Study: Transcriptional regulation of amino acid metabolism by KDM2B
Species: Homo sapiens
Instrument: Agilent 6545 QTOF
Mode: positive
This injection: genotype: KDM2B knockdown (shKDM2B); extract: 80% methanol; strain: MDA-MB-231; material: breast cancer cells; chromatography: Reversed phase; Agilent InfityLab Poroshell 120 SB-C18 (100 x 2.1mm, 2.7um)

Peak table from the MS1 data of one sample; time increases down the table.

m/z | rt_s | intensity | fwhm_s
282.1177 | 77 | 1.0e6 | 5
315.1421 | 77 | 7.5e5 | 4
274.0170 | 77 | 6.2e5 | 3
395.4052 | 77 | 3.0e5 | 68
364.0370 | 77 | 2.3e5 | 5
230.9633 | 77 | 1.5e5 | 3
115.0366 | 78 | 1.5e6 | 5
176.0401 | 78 | 6.5e5 | 4
365.1041 | 78 | 4.5e5 | 7
511.0953 | 78 | 4.1e5 | 5
212.0166 | 78 | 3.5e5 | 4
426.0061 | 78 | 3.4e5 | 7
913.9491 | 78 | 2.6e5 | 4
392.7524 | 78 | 2.1e5 | 5
229.9265 | 78 | 1.9e5 | 5
362.9839 | 78 | 1.7e5 | 7
332.0944 | 79 | 1.1e6 | 7
338.8050 | 79 | 6.6e5 | 5
163.0596 | 79 | 6.3e5 | 13
398.7607 | 79 | 4.8e5 | 3
271.0392 | 79 | 2.0e5 | 4
437.4356 | 79 | 2.0e5 | 24
173.0414 | 79 | 1.8e5 | 7
292.1019 | 79 | 1.6e5 | 5
235.0918 | 79 | 4.4e5 | 6
354.0760 | 79 | 3.7e5 | 6
253.9688 | 79 | 3.4e5 | 3
315.9689 | 79 | 3.1e5 | 4
172.1519 | 79 | 3.0e5 | 9
447.9881 | 79 | 2.6e5 | 5
212.9527 | 79 | 2.6e5 | 7
98.0602 | 79 | 2.4e5 | 9
514.6782 | 79 | 2.1e5 | 5
255.9659 | 79 | 1.7e5 | 4
388.7109 | 79 | 1.6e5 | 5
474.0350 | 79 | 1.4e5 | 5
218.9191 | 80 | 5.4e5 | 6
222.0965 | 80 | 5.0e5 | 7
167.0311 | 80 | 4.4e5 | 7
275.9507 | 80 | 2.4e5 | 4
